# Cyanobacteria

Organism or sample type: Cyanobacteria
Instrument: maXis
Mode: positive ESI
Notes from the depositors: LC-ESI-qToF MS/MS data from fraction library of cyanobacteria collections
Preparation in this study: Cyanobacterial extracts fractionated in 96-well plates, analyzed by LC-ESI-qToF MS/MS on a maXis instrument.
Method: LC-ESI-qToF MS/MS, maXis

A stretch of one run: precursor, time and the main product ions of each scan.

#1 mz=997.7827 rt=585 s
#MZ	Intensity
194.9449	1000
994.6125	985
660.2874	954
114.0680	862
128.9548	800
970.4346	800
283.1610	784
677.4735	784
813.4579	784
432.0058	739
282.9702	723
329.1754	708
430.1837	677
843.0179	677
331.0047	646
619.3466	646
634.4324	646
269.9518	631
308.2089	631
415.2068	631
431.1501	631
995.4323	631
600.4422	616
605.4750	600
227.1898	585
269.1677	585
534.3257	585
576.3051	585

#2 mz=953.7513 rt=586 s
#MZ	Intensity
451.2027	1000
529.3563	895
628.3130	895
667.8668	895
388.2145	877
702.4017	842
145.0970	825
275.2150	825
421.0461	825
305.1606	789
587.3546	789
951.1092	789
465.2289	772
523.3121	772
713.9083	772
878.5416	772
130.0918	754
314.1836	754
473.3545	754
591.2915	754
277.1694	737
463.2567	737
639.5254	737
176.1033	720
326.1931	720
407.2057	720
439.1492	720
949.7805	720

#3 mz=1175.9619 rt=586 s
#MZ	Intensity
599.4288	1000
600.4293	554
601.4386	234
242.2698	121
770.8422	117
533.2090	110
764.8981	108
1172.7833	108
366.1235	102
1172.6777	91
142.1590	89
550.2896	87
430.9142	84
603.3230	84
640.4475	84
670.2550	84
907.5057	84
974.7919	84
643.2647	82
656.9532	82
730.2595	82
737.1965	82
969.0412	82
1048.8682	82
313.1792	80
397.3797	80
420.3196	80
602.4158	80

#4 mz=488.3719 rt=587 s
#MZ	Intensity
477.3438	1000
254.1409	739
485.3773	739
481.2609	654
485.8460	577
486.3597	554
337.2685	469
188.1021	446
313.2497	446
279.1973	439
210.1155	431
486.2751	423
177.1139	415
221.1363	408
434.8107	400
113.1307	392
232.1302	392
352.8977	392
353.9249	392
389.7923	392
478.8513	392
233.1522	385
392.7286	385
435.7199	385
297.3170	377
437.2373	377
414.9640	369
421.2380	369

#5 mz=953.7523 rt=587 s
#MZ	Intensity
951.5596	1000
349.2275	724
243.9390	684
158.9656	632
658.1779	632
935.6794	632
194.0404	605
349.2610	605
710.6741	605
200.9473	592
228.0667	592
949.6027	579
290.1891	566
949.7097	566
250.1912	553
318.2068	553
780.9301	553
951.6140	553
815.0826	539
377.2378	526
443.8823	526
481.3889	526
599.3705	526
640.7186	526
909.4492	526
421.2911	513
535.4446	513
642.4172	513

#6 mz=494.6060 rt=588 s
#MZ	Intensity
228.1168	1000
226.9513	840
448.1646	570
492.4522	550
429.2684	480
491.3814	480
158.9733	440
288.9228	440
485.8393	440
491.4167	440
492.5403	440
439.2326	430
470.8037	430
208.1759	420
262.8040	420
343.7014	420
208.2190	410
231.8082	410
242.2853	390
270.3118	390
295.1114	390
184.8893	380
199.0225	370
262.8911	370
366.3367	320
492.2991	260

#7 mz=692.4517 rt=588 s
#MZ	Intensity
689.9116	1000
689.2966	752
510.4830	505
657.4225	477
690.2917	402
690.5381	327
587.2651	280
430.9153	276
688.5168	276
690.7797	271
311.3051	266
340.7601	252
233.1936	248
625.4832	248
577.2900	243
327.2542	238
528.5012	238
550.3177	234
624.7767	234
690.3436	234
554.3183	229
688.4763	229
382.2197	224
422.8814	224
690.2043	224
690.4448	220
690.9070	220
349.2349	210

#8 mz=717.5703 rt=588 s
#MZ	Intensity
171.1375	1000
535.4354	957
715.4465	914
686.9512	900
715.6187	843
713.9615	714
242.9300	700
468.3717	700
497.3010	700
401.3324	672
682.9048	672
649.2795	657
254.8807	643
306.8936	643
387.3408	643
631.3543	643
335.9105	629
714.4976	629
135.1028	615
679.4979	615
715.5033	615
406.7160	600
496.4139	600
674.4861	586
164.9163	571
343.0561	571
588.1361	571
184.8866	557

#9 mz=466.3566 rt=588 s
#MZ	Intensity
455.3258	1000
455.8558	405
464.4065	308
363.1409	297
363.1939	281
172.0629	276
237.0117	276
242.2884	265
463.3003	265
133.0820	254
458.4767	249
335.8522	238
430.2585	238
210.1155	227
293.0027	222
311.1156	222
449.4040	222
464.3109	222
254.9062	216
447.4278	216
456.8122	211
153.0877	205
217.1010	205
265.9616	205
385.3539	205

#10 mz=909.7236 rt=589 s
#MZ	Intensity
907.6247	1000
226.9538	720
461.7034	310
905.7086	295
906.7748	275
364.3971	270
227.9675	255
135.0797	245
177.0818	240
907.5180	240
521.2340	235
614.1880	235
737.1103	235
771.8870	230
245.1090	225
770.8511	225
143.0859	220
203.0968	220
242.0624	220
569.3192	215
906.5651	210
133.0866	205
399.2543	205
726.4099	205
843.4521	205
362.9328	200
839.8614	200
736.2245	195

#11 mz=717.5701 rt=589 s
#MZ	Intensity
158.9633	1000
715.4921	815
715.4497	709
358.2431	573
715.9676	573
260.8860	534
324.6533	505
381.4460	505
714.4482	505
111.0053	485
289.9994	485
647.3492	476
700.9050	466
121.0622	457
226.9473	457
593.1851	457
603.3329	457
626.1752	457
109.0973	447
218.9815	447
279.1275	447
255.1731	437
714.4919	437
141.0533	427
450.2692	427
236.1364	417
242.9162	408
492.2376	408

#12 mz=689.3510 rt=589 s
#MZ	Intensity
584.2378	1000
588.2686	916
587.2612	832
565.2805	521
585.2391	429
589.2749	391
566.2714	299
574.2555	257
685.4754	257
599.2972	241
449.2269	234
549.2913	230
687.4551	226
573.2411	222
337.1297	215
601.2184	207
529.2524	199
615.2505	195
686.9409	195
249.1505	192
333.1990	192
660.3945	192
590.2708	180
216.9222	176
447.3478	176
540.8223	176
142.9452	173
218.0755	173

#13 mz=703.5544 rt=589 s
#MZ	Intensity
430.9116	1000
700.5400	819
226.9508	734
384.0192	657
701.4703	629
163.1756	553
285.1336	457
673.4117	457
94.8899	448
302.9568	448
529.5061	448
594.4070	438
152.0995	429
420.1565	429
158.9607	419
362.9217	410
431.9111	410
483.0888	410
669.4415	410
420.8951	400
432.1634	400
240.2022	390
612.3007	390
198.9496	381
422.3374	381
525.8280	381
597.4819	381
507.2234	372

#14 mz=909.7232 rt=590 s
#MZ	Intensity
226.9511	1000
770.8478	959
702.8519	892
634.8699	865
907.4758	838
906.7054	784
525.2485	757
519.4818	743
210.1414	716
824.6717	703
226.9831	689
567.2650	689
905.6945	676
436.8753	662
460.1653	662
578.3184	662
197.1126	649
541.3359	649
142.9383	635
179.1052	635
267.0273	635
861.4271	635
906.6119	622
306.8971	608
275.0829	594
345.0639	594
362.9264	594
907.7180	594

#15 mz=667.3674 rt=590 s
#MZ	Intensity
566.2887	1000
551.2662	486
567.2877	350
479.2461	335
565.2805	269
562.2509	252
537.2470	239
593.2811	217
552.2639	214
561.2432	196
507.2736	191
599.4297	176
480.2465	140
226.9512	121
434.2258	114
635.2755	112
492.2568	109
594.2801	106
503.2400	105
663.4488	101
502.2275	98
636.2953	92
600.4286	88
491.2026	83
533.2535	83
582.8201	83
568.2892	82
325.3106	81

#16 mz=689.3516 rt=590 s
#MZ	Intensity
588.2680	1000
587.2610	789
584.2371	706
573.2463	517
565.2747	472
556.2398	381
615.2563	370
566.2748	328
686.4811	283
583.2279	272
574.2495	264
533.2574	257
585.2437	245
422.2187	234
657.2667	230
589.2692	226
209.1302	223
501.2265	223
233.1704	219
255.0999	211
508.2232	211
314.8577	207
421.2584	204
590.2829	196
614.2717	196
674.2742	192
131.0105	189
685.4579	189

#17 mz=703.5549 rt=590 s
#MZ	Intensity
226.9540	1000
430.9127	785
701.3737	725
362.9276	683
501.3160	663
701.4553	663
566.8887	612
405.2084	602
453.3567	592
355.2532	551
700.5848	551
467.8033	541
602.7659	530
670.8711	530
583.4500	520
701.5192	500
193.0853	490
693.9786	490
285.2746	459
270.3117	449
323.2600	439
463.3038	439
661.4235	439
682.5085	439
686.3724	439
261.2289	429
423.0983	429
625.2939	429

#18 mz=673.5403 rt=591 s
#MZ	Intensity
670.3782	1000
670.8822	568
671.3820	467
671.9004	255
670.3095	247
670.4792	201
671.5106	179
352.1638	157
526.3025	154
582.3066	154
269.9945	151
199.1180	148
534.2480	148
546.2733	148
639.9233	148
533.2183	143
549.3005	143
614.8143	143
553.7774	140
149.0959	137
431.4107	137
565.2825	132
312.1553	129
639.3845	129
235.1558	126
380.1955	126
670.2138	126
395.1693	124

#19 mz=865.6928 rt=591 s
#MZ	Intensity
863.5999	1000
795.4034	603
863.4476	543
862.4847	526
226.9466	517
515.2861	500
862.6688	491
195.1285	483
863.3031	474
507.1607	465
313.1745	457
492.2817	448
862.6027	448
250.9217	440
400.2967	440
823.9521	440
125.9358	431
158.9683	431
244.9261	431
314.8366	431
765.9443	431
478.0766	423
730.9697	423
289.1969	414
621.3992	405
367.0685	396
374.8215	396
503.8232	388

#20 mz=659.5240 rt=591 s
#MZ	Intensity
657.4818	1000
656.4597	903
313.2709	866
173.1033	854
495.4170	634
351.2422	586
534.3539	586
252.8806	573
267.1184	573
349.1866	561
352.1453	561
496.2012	561
641.2377	561
281.0557	549
595.4409	549
313.1793	537
655.7706	537
657.2543	537
301.1826	525
390.2836	525
490.5790	525
635.1952	525
162.0895	512
240.8997	512
271.0845	512
345.0234	512
315.0591	500
329.2480	500

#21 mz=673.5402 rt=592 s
#MZ	Intensity
670.8782	1000
670.3745	736
671.5043	287
671.3774	267
670.4446	256
671.4642	207
573.2430	188
638.3811	188
669.4166	185
670.5365	168
246.8755	162
201.1082	156
466.8141	151
419.2597	148
472.8309	142
576.6162	139
539.0283	136
545.3436	136
174.1258	134
334.8210	131
501.2231	131
261.2097	128
319.1553	128
403.2402	125
332.3351	122
343.0819	122
418.0139	122
671.8853	122

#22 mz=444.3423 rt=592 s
#MZ	Intensity
349.6628	1000
321.6628	981
442.2238	889
226.9484	833
442.7888	833
329.6886	796
433.3183	759
432.7987	741
201.0066	703
426.2682	703
442.3152	703
210.1184	685
206.0768	666
441.3257	611
441.2897	574

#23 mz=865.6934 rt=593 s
#MZ	Intensity
863.6113	1000
862.6746	893
655.2750	629
861.6599	573
767.3683	444
516.2457	388
851.4561	376
471.1407	371
795.3822	343
315.1121	326
320.9139	304
239.0226	292
117.0888	287
313.2674	287
806.5159	287
613.4438	281
710.1547	281
862.4847	281
233.1918	275
275.1722	275
310.9087	275
794.7258	270
656.2601	258
211.1379	253
226.9532	253
585.2493	253
816.2537	253
861.9883	253

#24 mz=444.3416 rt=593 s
#MZ	Intensity
226.9488	1000
433.3102	864
188.1076	625
442.0732	569
385.2798	546
184.8956	534
299.1624	534
261.8759	512
323.2208	500
382.8425	489
154.9398	477
173.0798	466
437.2250	455
307.6786	432
306.8868	421
442.3201	421
407.2982	409
402.2101	398
441.7888	398

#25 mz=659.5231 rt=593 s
#MZ	Intensity
656.5280	1000
657.3456	504
657.4965	496
386.1787	389
404.2999	389
655.9020	382
652.8339	374
331.2876	366
524.3462	351
595.2031	351
407.1836	343
625.4585	343
135.1167	336
216.9164	336
546.6411	336
505.3565	328
566.9289	328
184.8902	321
270.2334	321
616.4736	321
392.6933	313
628.7025	313
158.9709	305
381.2751	305
546.3573	305
647.0406	305
331.1918	298
381.1274	298

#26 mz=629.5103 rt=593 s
#MZ	Intensity
313.2730	1000
627.4411	731
473.4760	546
314.2834	537
627.6324	500
97.0988	472
277.2196	472
341.0432	472
355.0040	463
596.0578	463
611.4143	463
406.8406	444
623.3304	444
252.9720	435
146.0695	426
158.9633	426
620.1152	426
407.7522	417
608.3681	417
181.0948	407
469.3707	407
475.3266	407
530.4606	407
175.1093	389
295.2380	389
351.0410	389
106.0716	370
430.9234	370

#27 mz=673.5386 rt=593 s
#MZ	Intensity
671.3875	1000
671.5042	947
158.9633	885
642.4363	876
670.8876	628
671.4568	611
226.9559	584
643.2600	567
587.2584	504
671.5277	504
655.6129	496
398.2451	478
293.0539	469
214.1469	460
640.3714	460
279.2339	442
166.0811	433
326.2257	433
352.1304	433
413.1947	416
442.8769	407
518.4349	398
565.2897	398
536.7809	381
638.3890	381
669.5498	381
242.9301	372
359.2495	372

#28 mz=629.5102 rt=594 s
#MZ	Intensity
611.4086	1000
313.2767	923
627.4435	915
373.1839	854
626.4090	793
424.9017	600
229.1445	523
612.4285	492
314.2814	423
229.7767	408
255.1730	408
155.0999	400
107.0843	392
332.1463	385
468.3840	385
561.3657	377
599.3997	369
326.3081	362
359.0268	362
526.5170	362
596.3830	362
305.9914	346
590.5997	346
209.1100	331
415.4059	331
157.0148	323
272.2290	323
281.2858	323

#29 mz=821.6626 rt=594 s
#MZ	Intensity
195.0024	1000
817.6545	615
819.5405	571
556.4356	561
693.3339	549
95.0857	538
818.5416	538
304.2361	527
431.3446	516
449.2709	516
292.9481	506
423.2088	506
204.9243	494
282.8867	494
517.2437	494
184.0684	483
226.9475	483
278.2504	483
758.7577	483
786.0430	483
787.3434	483
311.2770	473
583.3442	461
649.3250	461
683.4561	461
727.9222	461
786.1546	461
539.3007	451

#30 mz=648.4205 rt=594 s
#MZ	Intensity
648.4294	1000
559.2759	544
645.8919	544
646.4916	544
634.3257	503
646.5457	490
579.2576	456
645.5286	442
646.4011	415
645.4467	408
184.8955	395
206.0910	388
507.4160	374
640.3559	367
242.8958	361
226.9483	354
305.2504	347
393.2610	347
205.0810	340
229.1949	340
128.0639	333
164.1225	333
242.9268	333
214.9629	320
480.2500	320
583.4067	320
510.8598	313
541.8314	313

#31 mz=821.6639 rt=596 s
#MZ	Intensity
817.6390	1000
819.6365	908
195.0032	837
819.5720	817
184.0739	796
818.3469	786
430.9178	766
432.4489	623
818.6530	613
818.7499	592
362.9172	582
631.5668	572
194.9423	551

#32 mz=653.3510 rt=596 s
#MZ	Intensity
579.2601	1000
465.2257	492
580.2677	313
311.2917	292
651.3149	278
651.5159	262
594.2735	253
633.3098	253
535.2745	248
566.2819	214
559.2757	211
480.2542	204
466.2310	167
651.4520	162
216.9427	158
565.2764	153
378.8930	148
406.3349	144
651.4919	144
650.3854	142
649.5331	139
535.3342	137
504.2479	132
594.3035	132
616.8737	125
398.1973	123
477.2981	123
491.2050	123

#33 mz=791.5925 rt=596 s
#MZ	Intensity
497.3079	1000
535.2802	773
498.3052	690
788.6212	454
789.5094	385
317.2190	380
314.2801	315
226.9497	310
539.2849	310
788.5776	297
789.4598	288
537.2927	271
523.3441	240
700.8944	227
103.9388	223
185.0444	218
660.8762	218
756.0472	218
109.0994	214
409.9529	214
417.2656	214
261.1486	205
758.5278	205
765.4047	205
301.0928	201
787.5775	201
467.3087	197
521.3133	197

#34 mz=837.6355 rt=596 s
#MZ	Intensity
146.9815	1000
681.4221	907
835.5611	758
761.4888	739
702.8560	615
789.5120	497
721.4586	472
226.9533	466
653.5491	397
722.4459	373
405.2446	360
498.3036	360
720.4719	354
790.5433	348
185.0336	342
249.1443	329
834.5967	323
345.1528	304
194.1153	292
194.9451	292
309.3247	292
521.2068	292
552.4672	292
221.1896	286
465.2977	286
767.5174	286
834.5688	286
557.1683	280

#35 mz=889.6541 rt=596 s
#MZ	Intensity
821.5969	1000
822.6010	727
823.6019	307
887.6076	141
744.3891	117
495.5645	109
824.6163	99
177.0977	89
259.2067	88
844.5825	88
822.7131	86
391.2001	84
789.5005	84
473.3329	83
509.1658	83
347.7825	78
312.3347	73
707.3997	73
240.9646	71
226.9621	70
409.9207	70
429.0848	70
609.8363	70
727.2676	68
832.2493	68
198.9720	67
294.0698	67
315.0273	67

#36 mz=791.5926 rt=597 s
#MZ	Intensity
497.3095	1000
535.2849	352
498.3127	345
789.5085	238
317.2106	152
239.2319	146
788.5995	141
653.1330	111
693.3947	104
536.2924	99
677.4758	99
611.4806	97
119.0866	95
750.4485	95
563.7770	90
218.0282	89
688.4796	89
449.2854	87
773.5109	87
632.5593	85
239.1453	82
217.0861	80
327.9815	80
341.2706	80
616.4431	80
293.2034	79
246.0224	77
251.1992	77

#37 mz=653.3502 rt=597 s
#MZ	Intensity
579.2576	1000
580.2604	385
465.2265	363
535.2717	320
503.2455	242
480.2506	173
651.3151	171
581.2715	134
561.2456	129
504.2420	116
536.2682	116
551.2690	110
311.2954	104
565.2676	99
593.2616	94
481.2630	91
594.2850	85
651.4562	82
621.2750	74
466.2284	72
651.5096	72
422.2347	67
566.2947	66
505.3290	64
650.4417	63
237.0696	61
389.2264	61
534.8594	61

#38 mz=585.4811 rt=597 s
#MZ	Intensity
583.4111	1000
582.8990	672
226.9536	514
313.2719	437
583.9005	433
582.3961	409
582.4902	235
575.1496	215
239.2346	206
251.1708	198
554.3859	190
472.2508	182
583.3453	182
242.9297	178
349.3127	178
379.9081	178
553.3649	178
147.1173	174
287.1401	174
317.1956	170
516.3580	170
498.3350	166
333.2515	162
511.0843	162
536.1349	162
255.1887	158
260.2422	158
526.0555	158

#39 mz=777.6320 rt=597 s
#MZ	Intensity
774.5896	1000
531.3447	828
182.0571	814
775.5245	800
773.6270	785
304.2046	771
158.9678	743
550.5132	743
525.3986	728
605.5613	728
336.9284	714
773.5269	714
227.9552	700
465.2972	700
637.1368	700
774.8621	686
341.0464	671
714.2645	671
696.7958	628
106.9504	614
395.2837	614
480.2976	600
509.3104	600
582.6183	600
638.1317	600
775.8821	600
352.1486	585
415.1582	585

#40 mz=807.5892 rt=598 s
#MZ	Intensity
761.4796	1000
681.4190	885
497.3066	603
762.4814	467
721.4486	460
682.4197	237
722.4514	237
498.3118	178
789.5119	159
763.4861	144
569.3305	138
301.0900	125
790.5157	102
723.4523	97
315.1074	95
679.4364	95
639.4004	93
313.2717	92
185.0386	87
805.5717	83
719.4714	76
475.3247	70
371.1621	69
680.4427	67
720.4778	66
683.4313	65
287.1616	63
541.3810	63

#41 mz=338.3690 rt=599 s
#MZ	Intensity
321.3138	1000
212.2027	389
303.3028	246
322.3146	162
240.2329	145
254.2436	139
282.2830	135
304.2978	130
283.2883	120
266.2635	107
163.1465	102
164.1555	100
135.1127	98
142.0380	98
167.1469	98
170.1522	98
268.2654	98
296.3309	98
112.0980	96
142.1157	94
125.0963	92
221.2279	92
200.1919	90
247.2349	90
309.2894	90
322.9844	90
128.1426	86
137.1351	86

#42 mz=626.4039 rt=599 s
#MZ	Intensity
624.6328	1000
611.3987	782
313.2771	621
624.3054	581
467.3788	548
493.1382	532
329.1863	492
373.1911	468
571.2887	443
623.9090	427
236.1331	419
549.3328	419
595.8713	419
618.7724	411
254.0869	403
289.1458	403
288.9260	395
624.4935	395
331.1533	387
622.6790	387
487.2830	379
233.0609	363
498.5039	363
594.8565	363
624.4170	363
101.0599	355
311.3014	355
594.3629	355

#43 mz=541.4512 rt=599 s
#MZ	Intensity
243.1252	1000
431.8901	1000
538.5869	964
239.2131	927
361.3337	891
498.3262	891
132.9901	855
185.0145	818
268.2349	818
320.1476	782
332.8138	782
497.3095	763
507.4695	763
214.1613	727
314.2857	709
504.3276	709
539.7488	709
362.9282	691
401.1129	691
336.9212	655
246.8565	636
477.3977	636
538.3372	636
539.3926	636
539.4426	636

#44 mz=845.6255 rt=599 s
#MZ	Intensity
777.5676	1000
778.5696	466
779.5715	156
813.4731	66
510.5717	53
317.0398	48
808.5110	48
843.5420	47
587.4557	46
778.7103	46
245.0994	46
506.5286	45
777.7375	45
830.4586	44
266.1499	43
660.4102	43
829.4951	39
349.2332	39
399.2141	39
685.3954	39
716.3503	39
196.9896	38
240.9767	38
574.2672	38
776.4762	38
327.1460	37
399.1744	36
511.2700	36

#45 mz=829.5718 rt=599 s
#MZ	Intensity
495.2968	1000
496.3021	364
494.5612	231
551.2775	197
827.6352	165
827.5467	145
575.2929	133
134.0938	125
259.0766	121
651.5526	121
495.0932	107
560.2722	107
331.0989	103
229.1165	101
604.4661	99
719.5814	97
825.5335	97
193.0907	95
237.2260	93
365.2234	93
573.2654	91
680.9194	91
241.1776	89
292.1924	89
301.1237	89
313.2635	89
444.0329	89
537.3138	89

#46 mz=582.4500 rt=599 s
#MZ	Intensity
580.4239	1000
115.1118	907
412.7348	875
374.8828	844
548.5076	844
220.2080	797
579.5143	797
571.8093	781
515.3489	766
263.1265	750
461.2627	750
548.3306	750
338.3472	734
360.3135	734
413.7162	734
368.7323	719
579.6571	719
169.1052	703
578.5118	703
142.9359	687
272.2321	687
310.9118	687
216.1723	672
400.3958	672
363.2126	656
430.9023	656
130.0758	641
151.1487	641

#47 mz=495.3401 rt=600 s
#MZ	Intensity
226.9516	1000
242.2880	420
360.3210	344
158.9597	326
409.9170	278
268.2972	255
309.2794	250
95.0849	245
476.3208	245
311.9025	231
366.2267	231
456.3874	231
231.1998	222
319.2195	217
453.3021	217
309.1534	212
185.0824	208
483.4872	208
492.5472	208
493.3467	208
272.7253	203
491.3751	203
493.5702	203
202.1255	198
424.8318	198
438.3118	198
220.9412	193
478.1205	193

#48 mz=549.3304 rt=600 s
#MZ	Intensity
521.2887	1000
435.2549	854
522.2948	673
447.2223	625
434.2447	486
461.2328	408
520.2480	385
433.1994	346
436.2527	307
433.2379	246
419.2269	233
506.2636	200
534.2640	200
462.2388	198
448.2224	179
421.2339	177
413.2713	161
517.2604	153
406.2015	142
489.2624	142
435.2147	139
508.5378	139
547.2698	139
476.2557	137
275.2054	133
490.2633	128
448.2654	122
518.3491	120

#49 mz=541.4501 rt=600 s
#MZ	Intensity
497.3037	1000
336.9268	762
539.3986	574
263.1753	554
337.7879	525
536.9287	525
418.2054	495
271.1109	485
456.9061	485
505.2181	485
243.1219	456
319.2302	436
538.8486	436
496.2990	426
538.6060	426
498.3093	416
149.0232	386
201.0349	386
360.3200	386
539.3198	386
401.2092	366
149.0912	356
165.1260	356
537.3992	356

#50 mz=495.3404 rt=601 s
#MZ	Intensity
226.9486	1000
360.3213	873
158.9617	580
362.9266	507
493.4574	467
441.9224	406
492.4670	406
492.5509	387
268.2904	340
466.0705	340
440.7769	327
410.8195	320
445.8086	320
254.2806	307
471.1318	307
427.3945	300
273.0438	293
296.2953	293
363.2128	280
425.4140	280
276.2029	260
414.2792	260
473.4540	260
157.0772	253
270.3144	253
299.9475	253
492.3964	253
302.8251	247

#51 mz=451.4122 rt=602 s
#MZ	Intensity
413.2675	1000
414.2662	627
128.1450	477
390.8930	410
200.1188	388
229.0082	381
248.1840	366
384.0697	366
171.0672	343
226.9471	343
177.0182	336
268.1242	306
186.0472	299
249.9143	291
430.8323	291
440.1630	291
243.9390	283
449.3026	283
305.1357	276
